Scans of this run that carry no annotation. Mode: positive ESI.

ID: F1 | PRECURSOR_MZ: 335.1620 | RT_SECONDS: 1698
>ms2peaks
97.0643 [85]
105.0626 [56]
130.0390 [100]
158.9531 [29]
162.0915 [49]
254.1836 [15]
266.2153 [73]
294.2129 [56]
310.8864 [51]
313.1757 [19]
316.2710 [78]
317.2345 [56]
319.3222 [61]
320.1318 [29]
333.1358 [76]
333.2689 [54]

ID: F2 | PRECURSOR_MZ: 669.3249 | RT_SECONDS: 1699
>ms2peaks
93.0635 [5]
113.0532 [5]
126.1206 [6]
141.0904 [5]
153.0912 [5]
283.1809 [9]
288.2095 [5]
293.0622 [5]
323.2609 [5]
325.2584 [5]
336.1578 [9]
337.1698 [5]
340.1996 [7]
351.2175 [7]
356.8402 [5]
357.1428 [100]
358.1560 [22]
359.1391 [18]
375.1629 [5]
398.1924 [6]
423.3185 [29]
424.3057 [8]
457.0678 [12]
502.3410 [5]
525.2062 [5]
532.3467 [6]
545.4229 [10]
552.3876 [5]
572.4328 [8]
574.6066 [6]
589.4499 [40]
590.4123 [28]
594.7392 [6]
608.4347 [6]
629.0952 [8]
667.4244 [19]

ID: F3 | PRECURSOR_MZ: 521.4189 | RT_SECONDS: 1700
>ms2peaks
109.1020 [4]
115.0715 [2]
121.0924 [2]
136.0594 [4]
137.1255 [2]
176.0927 [2]
270.0730 [17]
271.0856 [5]
277.1448 [2]
288.0863 [42]
289.0978 [5]
291.2157 [6]
300.0826 [4]
309.2378 [2]
312.1221 [4]
330.1177 [4]
331.2155 [3]
344.0801 [9]
345.0728 [2]
367.2590 [4]
374.1126 [3]
377.2700 [2]
386.1297 [3]
404.1272 [7]
407.2984 [2]
435.3100 [2]
446.1945 [3]
447.2950 [2]
471.3469 [4]
486.3111 [2]
489.3448 [4]
490.1571 [2]
518.4127 [2]
519.3757 [4]
519.8253 [2]
521.4138 [100]

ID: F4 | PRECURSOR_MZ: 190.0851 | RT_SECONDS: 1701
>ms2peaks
97.0283 [39]
115.0504 [100]
117.0526 [31]
130.0716 [27]

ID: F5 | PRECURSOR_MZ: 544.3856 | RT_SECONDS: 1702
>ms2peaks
89.0631 [20]
97.0724 [22]
100.0729 [20]
107.0454 [21]
111.0747 [19]
115.0612 [20]
130.0357 [35]
133.0908 [22]
158.0765 [20]
253.2203 [19]
270.0333 [47]
279.2126 [23]
291.2415 [53]
292.0565 [93]
292.2277 [29]
303.2380 [19]
335.2508 [36]
336.2076 [20]
357.1555 [28]
372.2408 [26]
387.2325 [23]
396.0918 [31]
420.2474 [32]
426.1285 [43]
427.3538 [21]
431.2133 [23]
463.4095 [24]
501.3344 [26]
510.3836 [20]
527.3770 [20]
528.1192 [22]
528.3134 [19]
529.4173 [21]
530.3561 [26]
542.1751 [100]
542.4633 [38]

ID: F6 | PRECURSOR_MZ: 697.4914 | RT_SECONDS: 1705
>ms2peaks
89.0602 [28]
95.0821 [29]
96.0793 [28]
105.0681 [25]
117.0874 [55]
133.0845 [40]
265.1578 [24]
270.0533 [28]
275.2141 [36]
283.7021 [28]
285.2740 [39]
292.7081 [28]
309.1894 [25]
329.1738 [24]
329.3051 [24]
337.2101 [47]
348.0000 [25]
351.1366 [52]
357.1534 [84]
369.2104 [26]
371.1505 [37]
386.9314 [24]
440.4477 [27]
445.4631 [24]
479.3719 [38]
534.9916 [24]
542.3755 [26]
544.3402 [26]
576.2592 [25]
616.4409 [26]
644.4733 [27]
677.4019 [29]
680.4775 [24]
688.9539 [37]
695.2724 [27]
695.4703 [100]

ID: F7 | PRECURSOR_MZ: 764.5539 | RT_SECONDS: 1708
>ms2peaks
91.0536 [1]
105.0640 [2]
117.0801 [1]
119.0514 [2]
121.0632 [4]
135.0798 [1]
163.1124 [1]
261.2221 [1]
289.2599 [1]
291.2279 [10]
292.2333 [2]
297.1833 [1]
299.1750 [2]
316.1140 [2]
317.2356 [1]
323.1789 [2]
333.2421 [2]
335.2683 [2]
351.9250 [1]
377.3048 [1]
396.3231 [1]
425.3206 [1]
483.3470 [1]
487.2775 [2]
527.4219 [1]
613.4215 [19]
614.4335 [6]
615.4360 [2]
671.4790 [3]
672.4775 [1]
673.1559 [1]
690.5403 [1]
747.5320 [14]
748.5185 [7]
749.5181 [2]
764.5502 [100]

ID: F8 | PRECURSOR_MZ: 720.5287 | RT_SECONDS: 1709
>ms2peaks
95.0818 [2]
101.0542 [1]
118.0769 [2]
119.0750 [2]
121.0634 [5]
122.0709 [1]
133.0940 [3]
273.2180 [2]
291.2344 [6]
299.1974 [2]
316.1238 [2]
335.2608 [2]
336.2520 [3]
349.2766 [2]
377.2719 [2]
389.0903 [2]
425.2555 [2]
443.2624 [7]
471.3153 [1]
500.3201 [2]
511.3593 [3]
525.3769 [1]
569.4022 [20]
570.4054 [6]
571.4064 [2]
582.3163 [1]
621.4224 [3]
627.4458 [4]
628.4306 [2]
645.4532 [2]
703.4991 [21]
704.4988 [14]
705.4808 [3]
718.4468 [2]
718.8307 [1]
720.5257 [100]

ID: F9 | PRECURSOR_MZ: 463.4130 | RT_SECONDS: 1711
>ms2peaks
93.0628 [36]
95.0797 [51]
105.0668 [50]
107.0860 [80]
109.0988 [100]
111.0396 [33]
111.9985 [40]
121.0964 [37]
123.1103 [36]
131.0873 [48]
177.1530 [37]
269.2125 [44]
274.2829 [34]
279.2832 [38]
285.2202 [46]
299.1216 [36]
299.2364 [37]
302.9591 [35]
308.2940 [36]
317.2708 [67]
335.1634 [47]
343.6740 [41]
357.1471 [44]
371.3281 [48]
378.3091 [43]
396.1248 [94]
397.1187 [52]
398.3493 [34]
409.3767 [97]
411.3753 [48]
416.0954 [35]
420.1947 [40]
427.3084 [53]
445.4005 [67]
446.3998 [71]
461.3094 [40]

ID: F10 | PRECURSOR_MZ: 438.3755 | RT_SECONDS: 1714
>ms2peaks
95.0380 [10]
103.0376 [6]
117.0845 [7]
125.0151 [8]
131.0676 [8]
133.0857 [24]
134.0926 [7]
151.1546 [7]
153.0566 [8]
227.2037 [7]
239.1763 [18]
268.1945 [7]
273.2376 [6]
287.2328 [10]
292.0484 [13]
299.2239 [10]
301.1316 [6]
315.2798 [14]
324.0961 [8]
357.1444 [100]
358.1430 [53]
359.1595 [7]
363.3012 [55]
363.6571 [7]
364.3165 [14]
366.3202 [8]
367.2352 [8]
383.3109 [6]
403.3467 [6]
405.2189 [7]
405.3433 [9]
408.3041 [8]
419.2822 [7]
421.3506 [87]
422.3538 [35]
423.3671 [10]

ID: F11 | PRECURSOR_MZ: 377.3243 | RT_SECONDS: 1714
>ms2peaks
90.9967 [29]
97.0651 [83]
107.1048 [46]
117.1312 [10]
135.0751 [62]
136.9593 [22]
251.0475 [58]
272.2007 [62]
297.2481 [41]
299.1190 [19]
299.2211 [100]
299.3602 [22]
300.2560 [59]
303.2542 [23]
304.0909 [35]
306.0042 [26]
319.3160 [35]
333.2227 [54]
335.1654 [49]
340.2617 [13]
351.1067 [7]
363.2879 [41]
369.1376 [30]
374.7146 [35]
375.1861 [46]
375.3727 [48]

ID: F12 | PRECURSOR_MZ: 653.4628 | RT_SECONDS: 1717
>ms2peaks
96.0889 [48]
117.0908 [100]
130.0439 [45]
243.1662 [43]
285.2837 [51]
292.0102 [45]
296.6960 [47]
306.2911 [50]
308.2670 [63]
309.1922 [49]
309.6789 [54]
312.1806 [46]
316.1169 [46]
328.7694 [69]
329.3291 [84]
338.0921 [84]
349.2059 [50]
353.2341 [80]
358.1750 [44]
367.2467 [80]
409.2693 [50]
412.3193 [85]
415.2567 [49]
419.3597 [47]
435.3862 [48]
437.2169 [44]
459.2797 [62]
546.8160 [42]
566.3813 [43]
572.4460 [63]
576.2665 [55]
591.3471 [76]
609.4795 [47]
637.4986 [72]
639.5279 [47]
651.4294 [45]

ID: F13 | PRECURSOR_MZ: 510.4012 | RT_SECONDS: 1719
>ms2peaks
255.2288 [100]
256.2289 [23]
493.3799 [9]
508.5530 [13]

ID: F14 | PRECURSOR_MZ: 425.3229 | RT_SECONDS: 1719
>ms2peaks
93.0659 [4]
108.0873 [4]
291.2287 [5]
322.2227 [4]
357.1386 [5]
365.1913 [5]
391.3501 [11]
423.3065 [100]

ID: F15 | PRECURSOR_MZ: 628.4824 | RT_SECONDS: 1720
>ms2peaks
395.3647 [38]
396.3680 [11]
413.3766 [100]
414.3773 [36]
415.3863 [5]
431.3865 [8]

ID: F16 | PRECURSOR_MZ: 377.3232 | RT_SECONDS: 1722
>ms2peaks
108.0655 [40]
113.0655 [44]
116.9648 [23]
130.1523 [58]
148.0736 [23]
161.9377 [43]
174.1393 [43]
249.8854 [13]
251.0299 [27]
251.1022 [28]
255.2193 [31]
256.2071 [23]
256.7897 [18]
263.1142 [12]
265.1362 [40]
271.0671 [55]
272.1542 [39]
274.2094 [33]
279.0915 [45]
291.1919 [98]
297.2639 [46]
299.2692 [14]
301.2084 [30]
323.1979 [34]
332.2917 [37]
334.8306 [14]
335.7062 [6]
336.1634 [48]
338.3520 [11]
339.9986 [19]
341.1104 [43]
341.2500 [86]
359.2231 [77]
375.3622 [37]
377.3219 [100]

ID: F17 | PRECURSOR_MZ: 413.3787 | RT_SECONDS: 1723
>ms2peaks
95.0779 [29]
101.0711 [12]
105.0666 [46]
107.0445 [20]
109.0936 [25]
118.0429 [14]
131.0805 [15]
143.0797 [17]
159.1120 [13]
195.1112 [21]
258.2577 [10]
269.1720 [12]
273.2146 [25]
283.3145 [19]
289.2891 [15]
291.8186 [8]
302.2517 [9]
311.2271 [15]
313.2845 [17]
327.3080 [14]
329.3124 [15]
331.2831 [14]
339.2861 [16]
344.0600 [10]
352.1502 [16]
357.1561 [11]
360.2747 [12]
372.9795 [14]
379.3474 [39]
380.2821 [14]
393.6977 [10]
395.3706 [100]
397.3681 [18]
411.1623 [10]
411.3060 [15]
413.3787 [71]

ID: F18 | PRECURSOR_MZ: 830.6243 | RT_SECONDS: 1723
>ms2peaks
69.9935 [42]
99.0741 [46]
107.0799 [46]
112.0923 [48]
115.0683 [69]
170.1366 [49]
276.1568 [39]
296.2281 [42]
357.1453 [100]
361.2807 [39]
365.2622 [66]
373.2095 [37]
389.3528 [41]
420.7834 [50]
423.2479 [53]
424.2946 [39]
425.3088 [40]
466.2377 [44]
478.3436 [40]
485.4297 [46]
524.3856 [52]
549.2477 [37]
560.3383 [37]
569.4207 [44]
607.9294 [39]
619.2227 [41]
638.3550 [42]
653.0980 [62]
697.6423 [56]
747.3790 [38]
765.8535 [44]
792.1946 [39]
797.5192 [39]
813.6027 [41]
815.6161 [40]
817.7497 [41]

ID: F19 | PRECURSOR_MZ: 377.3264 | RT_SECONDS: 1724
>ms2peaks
98.1059 [14]
102.0524 [24]
103.0735 [18]
107.0829 [19]
108.0817 [16]
111.1138 [8]
131.0789 [12]
244.8671 [14]
251.7659 [5]
255.2340 [100]
257.9385 [5]
292.0553 [12]
299.2147 [16]
300.2018 [13]
303.2924 [11]
307.1823 [22]
317.2132 [17]
335.1701 [27]
337.3010 [16]
340.2773 [21]
341.2842 [34]
343.2757 [10]
358.2988 [17]
358.6961 [4]
359.0904 [9]
359.3240 [4]
361.3031 [24]
361.3904 [22]
363.9510 [9]
367.0945 [6]
375.2910 [52]

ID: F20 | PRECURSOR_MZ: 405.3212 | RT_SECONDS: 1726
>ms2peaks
91.0598 [25]
102.1184 [44]
107.0841 [33]
125.0155 [25]
129.0200 [58]
157.0153 [32]
255.2576 [46]
256.2267 [28]
268.1416 [27]
269.7690 [12]
270.0665 [47]
273.3388 [25]
274.2596 [9]
275.1500 [32]
281.2554 [18]
285.0317 [7]
285.7721 [16]
288.0878 [42]
305.8634 [9]
351.2912 [18]
355.1895 [31]
367.2292 [9]
370.2506 [22]
372.3134 [35]
373.3118 [42]
386.7833 [7]
387.0232 [9]
387.4027 [47]
390.2686 [20]
394.1631 [35]
403.2796 [100]

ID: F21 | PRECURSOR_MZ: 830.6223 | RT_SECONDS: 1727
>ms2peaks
99.0790 [6]
103.0645 [11]
115.0752 [8]
130.0315 [7]
157.1340 [8]
279.2015 [10]
292.2113 [11]
320.1198 [5]
321.2272 [5]
332.2544 [11]
349.2070 [7]
351.2942 [5]
357.1388 [9]
364.3048 [6]
374.2845 [5]
379.2220 [5]
381.2664 [5]
389.2779 [6]
407.3048 [7]
416.6869 [8]
420.1795 [6]
429.2622 [5]
484.2894 [6]
535.4451 [5]
547.4054 [5]
563.2649 [6]
602.3099 [6]
661.5325 [6]
692.3870 [7]
761.3975 [8]
793.5375 [7]
795.9421 [7]
814.5880 [9]
815.5995 [8]
826.8191 [6]
830.6193 [100]

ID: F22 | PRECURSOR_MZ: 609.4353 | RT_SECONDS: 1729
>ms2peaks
97.0948 [21]
99.1207 [26]
106.0794 [21]
131.0715 [20]
133.0876 [33]
256.2778 [25]
265.1596 [23]
266.1525 [23]
267.2498 [25]
282.2194 [24]
287.1704 [24]
289.2456 [23]
292.0582 [20]
308.2157 [27]
309.2051 [56]
310.2929 [23]
327.2262 [21]
329.3065 [66]
340.2725 [53]
353.2226 [39]
355.0804 [100]
356.0810 [41]
357.1375 [67]
358.1398 [25]
375.1803 [23]
391.3425 [21]
415.0677 [25]
433.2279 [20]
460.2569 [25]
463.2697 [36]
493.3304 [22]
494.9649 [21]
523.4167 [34]
549.3259 [27]
607.5173 [39]

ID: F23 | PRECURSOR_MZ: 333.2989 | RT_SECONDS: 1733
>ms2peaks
101.0030 [26]
106.0738 [13]
116.0511 [30]
121.0941 [19]
147.0979 [28]
209.1884 [17]
255.2278 [100]
256.2455 [22]
273.2566 [20]
283.8296 [9]
287.2509 [23]
300.1946 [24]
315.2578 [26]
317.2422 [15]
319.1320 [17]
331.2106 [36]

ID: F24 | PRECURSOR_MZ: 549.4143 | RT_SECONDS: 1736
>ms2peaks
95.0832 [9]
103.0366 [18]
115.0716 [30]
117.0886 [100]
130.0433 [15]
133.1022 [10]
134.0900 [9]
141.1039 [10]
143.0800 [9]
149.0370 [10]
175.1311 [11]
233.1986 [9]
251.1818 [11]
270.0258 [13]
291.2079 [29]
292.2281 [12]
301.1418 [10]
315.2228 [16]
336.2378 [10]
349.2572 [32]
355.2191 [12]
357.1543 [17]
407.3135 [40]
425.3151 [26]
465.3332 [9]
468.8249 [9]
478.4277 [9]
487.3270 [9]
495.3155 [10]
503.2814 [9]
529.3549 [10]
547.3765 [44]

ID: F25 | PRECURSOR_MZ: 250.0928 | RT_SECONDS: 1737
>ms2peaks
104.0428 [6]
105.0362 [14]
112.0317 [18]
113.0113 [51]
129.0278 [7]
130.0410 [100]
131.0379 [12]
176.0587 [4]

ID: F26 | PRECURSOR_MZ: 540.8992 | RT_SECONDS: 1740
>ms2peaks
91.0353 [5]
105.0715 [9]
107.0810 [5]
119.0872 [10]
133.0780 [6]
267.1697 [10]
270.0299 [12]
271.1507 [5]
273.2561 [7]
287.2286 [9]
289.1920 [7]
291.8299 [6]
292.0638 [49]
296.3405 [5]
301.2285 [9]
305.2339 [14]
310.0673 [27]
311.1831 [17]
335.2534 [8]
345.2669 [6]
358.1789 [7]
373.1111 [7]
380.2207 [6]
394.2339 [6]
401.3479 [7]
407.2985 [6]
425.3268 [6]
426.1127 [23]
457.0894 [7]
458.0656 [5]
489.3756 [9]
512.3045 [6]
520.7079 [6]
523.4143 [6]
538.5896 [100]
539.3860 [8]

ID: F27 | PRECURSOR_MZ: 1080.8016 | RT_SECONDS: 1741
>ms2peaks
117.0943 [6]
118.1075 [4]
307.2545 [3]
313.2247 [3]
319.0561 [3]
344.2468 [3]
357.1492 [7]
361.1328 [2]
373.1064 [2]
389.0677 [4]
393.2820 [4]
419.1465 [2]
423.3161 [5]
426.1249 [2]
447.2536 [4]
467.5476 [2]
493.3529 [3]
501.3321 [2]
513.2764 [3]
541.2764 [2]
542.0180 [3]
555.2792 [3]
575.5084 [2]
601.4793 [2]
636.4134 [2]
666.4108 [3]
686.6050 [2]
691.3463 [5]
735.4136 [3]
760.5253 [2]
769.3655 [3]
890.2232 [3]
914.1151 [3]
1064.7399 [4]
1067.7723 [2]
1080.7917 [100]

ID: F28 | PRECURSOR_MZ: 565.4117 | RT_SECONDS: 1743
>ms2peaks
101.0599 [21]
112.1028 [22]
133.0829 [29]
177.1101 [21]
265.1637 [31]
266.2006 [20]
275.2118 [20]
281.3016 [42]
283.1823 [54]
285.2851 [44]
298.3383 [100]
299.3414 [37]
312.3197 [45]
329.3069 [56]
333.1811 [28]
353.2180 [25]
357.1468 [83]
358.1306 [20]
371.2178 [32]
375.1741 [22]
397.2898 [20]
401.3790 [20]
429.2511 [26]
437.2610 [27]
452.4149 [20]
503.3066 [22]
529.3431 [50]
550.3183 [20]
551.3931 [23]
562.5751 [63]
563.3427 [27]
563.5723 [61]

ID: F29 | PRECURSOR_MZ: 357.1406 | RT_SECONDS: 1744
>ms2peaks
95.0819 [15]
121.0868 [17]
123.0274 [8]
142.0793 [9]
143.9162 [6]
188.0949 [21]
202.0301 [10]
257.1389 [22]
270.0355 [73]
277.2725 [27]
303.3009 [27]
311.1806 [16]
312.3109 [18]
315.2664 [20]
316.2654 [20]
316.9141 [6]
320.2940 [15]
323.2774 [31]
324.2839 [7]
338.2954 [14]
339.2232 [16]
341.0626 [16]
341.1748 [17]
355.1671 [47]
355.2858 [100]

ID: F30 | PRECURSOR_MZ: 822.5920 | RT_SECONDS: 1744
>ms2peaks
95.0584 [11]
109.1009 [13]
121.0960 [11]
200.1536 [12]
208.8820 [19]
273.1552 [10]
275.1339 [12]
302.0963 [13]
311.2585 [20]
316.1194 [12]
319.1713 [18]
350.2823 [13]
357.1454 [16]
357.2327 [11]
364.2688 [10]
374.1877 [14]
412.3809 [12]
415.1681 [9]
420.2954 [11]
422.3325 [11]
423.3018 [100]
423.6775 [12]
433.1788 [10]
449.1783 [9]
477.0602 [12]
483.3026 [9]
579.3482 [10]
613.4014 [10]
659.5352 [12]
660.4304 [10]
691.2730 [11]
753.5881 [15]
771.6442 [13]
777.8503 [12]
805.3161 [10]
822.5920 [47]

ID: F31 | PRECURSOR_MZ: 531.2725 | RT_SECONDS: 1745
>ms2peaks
95.0521 [12]
103.0489 [11]
105.0603 [13]
106.0631 [13]
119.0869 [46]
121.0612 [30]
143.0819 [11]
150.0916 [14]
249.1156 [11]
273.2035 [22]
286.2159 [17]
288.0692 [10]
291.2280 [22]
292.2340 [11]
295.2012 [10]
305.2502 [10]
310.2443 [11]
311.2005 [37]
330.2488 [12]
331.2554 [19]
349.2110 [12]
357.1385 [100]
370.2057 [10]
387.2334 [20]
398.2463 [15]
435.1783 [11]
439.3548 [12]
493.2590 [11]
494.4109 [17]
502.3036 [28]
503.3582 [13]
504.2473 [11]
514.3743 [22]
528.3820 [10]
528.5334 [12]
529.3526 [81]

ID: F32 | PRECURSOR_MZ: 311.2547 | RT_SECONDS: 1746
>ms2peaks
111.1066 [4]
119.0873 [3]
131.0512 [3]
135.0593 [5]
160.0786 [4]
204.2114 [3]
267.8775 [2]
268.2723 [8]
269.2300 [4]
277.2241 [8]
278.2632 [2]
279.2235 [4]
279.7799 [2]
287.1846 [1]
292.2901 [3]
293.1994 [1]
293.2833 [4]
309.1839 [4]
311.2506 [100]

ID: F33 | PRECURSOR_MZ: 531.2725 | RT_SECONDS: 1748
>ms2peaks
91.0503 [17]
101.0618 [16]
105.0662 [45]
107.0489 [65]
108.0518 [17]
119.0863 [79]
120.0868 [34]
276.2965 [17]
291.2275 [100]
292.2272 [39]
294.1960 [22]
313.1501 [24]
329.2077 [26]
333.2573 [16]
337.1088 [19]
341.2754 [17]
345.7979 [15]
352.6681 [18]
357.1436 [86]
358.1302 [19]
369.1251 [15]
374.3046 [17]
377.3794 [16]
387.2726 [18]
393.2794 [23]
429.2273 [17]
429.9842 [18]
437.0580 [17]
437.3327 [30]
484.3596 [16]
492.5471 [16]
527.0023 [18]
528.4105 [23]
528.5241 [43]
529.3344 [76]
529.5319 [30]

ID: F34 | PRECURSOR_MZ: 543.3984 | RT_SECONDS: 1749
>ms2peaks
91.0510 [34]
105.0678 [33]
106.0736 [19]
107.0568 [18]
117.0883 [33]
119.0800 [30]
121.0654 [17]
133.0912 [16]
135.0992 [16]
270.0319 [24]
285.2704 [18]
287.2274 [22]
292.0518 [84]
293.0582 [20]
293.1736 [44]
305.2542 [83]
306.2421 [22]
311.1820 [100]
317.2784 [17]
329.3000 [48]
335.2673 [17]
345.2776 [33]
357.1476 [18]
405.2980 [18]
426.1179 [29]
441.2710 [19]
451.3312 [19]
501.2778 [24]
527.3886 [79]
528.3898 [45]
529.3927 [23]
540.4345 [20]
540.5696 [28]
541.2468 [23]
541.4548 [24]
541.5585 [22]

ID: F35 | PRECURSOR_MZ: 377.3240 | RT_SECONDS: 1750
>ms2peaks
97.0954 [15]
104.9859 [5]
105.0729 [18]
111.1139 [19]
133.0866 [30]
135.1109 [24]
159.0603 [14]
251.0591 [19]
255.2364 [23]
270.1940 [8]
279.0935 [17]
287.1757 [14]
293.2139 [12]
298.8211 [6]
299.2138 [100]
299.3206 [15]
300.0674 [8]
301.2128 [14]
319.1716 [12]
320.2098 [12]
334.2671 [13]
334.7537 [6]
335.1552 [19]
335.7744 [4]
357.2714 [8]
360.9099 [8]
361.2161 [9]
361.9812 [5]
375.1204 [11]
375.2511 [17]

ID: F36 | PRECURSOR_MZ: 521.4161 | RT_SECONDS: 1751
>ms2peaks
176.1014 [2]
240.0605 [2]
270.0727 [19]
271.0731 [7]
272.0778 [2]
288.0837 [38]
289.0935 [3]
300.0906 [5]
312.1118 [3]
330.1279 [11]
331.1275 [3]
344.0749 [8]
357.1411 [2]
359.1622 [2]
374.1206 [3]
386.1192 [2]
404.1362 [7]
405.1241 [2]
446.1742 [2]
457.0670 [2]
503.2927 [2]
518.5759 [2]
519.3483 [2]
521.4160 [100]

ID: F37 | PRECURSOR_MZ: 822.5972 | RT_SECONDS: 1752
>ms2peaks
107.1086 [10]
110.1006 [10]
113.0513 [9]
117.0906 [9]
119.0819 [15]
125.0904 [9]
137.1309 [10]
271.1150 [11]
291.2344 [26]
293.1009 [9]
305.2351 [9]
307.2541 [19]
337.2529 [9]
347.2603 [10]
347.7010 [14]
352.8993 [9]
357.1524 [20]
374.1158 [10]
407.3279 [12]
409.4334 [9]
421.2186 [10]
423.3088 [36]
459.2692 [10]
509.2184 [10]
525.3550 [10]
527.4901 [9]
535.4655 [11]
545.1487 [9]
614.4317 [25]
651.0042 [9]
683.5441 [9]
721.4805 [12]
795.5466 [12]
805.5649 [13]
806.5043 [9]
822.5900 [100]

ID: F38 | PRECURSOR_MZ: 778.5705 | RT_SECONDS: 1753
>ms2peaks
91.0513 [12]
269.1296 [9]
308.2578 [9]
309.2362 [10]
312.2953 [14]
314.2281 [10]
325.6936 [10]
329.7469 [12]
335.2578 [18]
336.2979 [8]
347.2978 [11]
351.2496 [8]
366.2594 [11]
367.2684 [9]
384.2381 [11]
423.3240 [13]
440.3138 [10]
443.2741 [18]
466.2412 [8]
484.3352 [11]
489.2834 [10]
501.3454 [8]
502.8737 [11]
558.4120 [9]
561.3380 [8]
569.4081 [18]
603.5148 [11]
648.2787 [9]
660.4163 [14]
674.4797 [10]
704.6679 [8]
761.5357 [13]
762.5058 [10]
763.5557 [10]
773.0499 [9]
778.5692 [100]

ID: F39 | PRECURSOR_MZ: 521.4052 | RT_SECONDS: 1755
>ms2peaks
270.0754 [76]
271.0789 [9]
288.0827 [100]
289.0847 [15]
300.0830 [13]
312.1124 [5]
313.1221 [4]
330.1337 [9]
344.0653 [12]
357.1509 [4]
404.1309 [22]
405.1321 [8]
446.1765 [6]
519.3854 [6]

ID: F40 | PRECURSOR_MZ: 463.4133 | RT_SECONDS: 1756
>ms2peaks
118.0912 [51]
120.0485 [50]
130.1594 [45]
135.1059 [48]
271.2021 [37]
284.2828 [100]
290.2464 [48]
297.8625 [52]
298.3388 [44]
305.1310 [55]
305.9622 [49]
307.1897 [45]
309.1857 [46]
314.1300 [58]
334.0734 [37]
353.2828 [50]
357.1986 [57]
359.1999 [45]
361.2688 [39]
366.2894 [49]
369.3052 [60]
396.1432 [64]
397.1078 [42]
399.3103 [77]
413.2821 [38]
414.1393 [37]
419.2341 [44]
422.2469 [37]
425.3801 [46]
426.4270 [40]
428.1448 [63]
429.4280 [42]
436.4113 [38]
444.4038 [45]
448.3098 [61]
461.3227 [82]

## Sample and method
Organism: Bacteria (unidentified marine isolate)
MS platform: micrOTOF-Q II
Medium: A1 liquid medium
Method: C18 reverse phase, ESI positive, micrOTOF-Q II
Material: bacterial culture extract
Extract: ethyl acetate
Insecticidal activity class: C
Study: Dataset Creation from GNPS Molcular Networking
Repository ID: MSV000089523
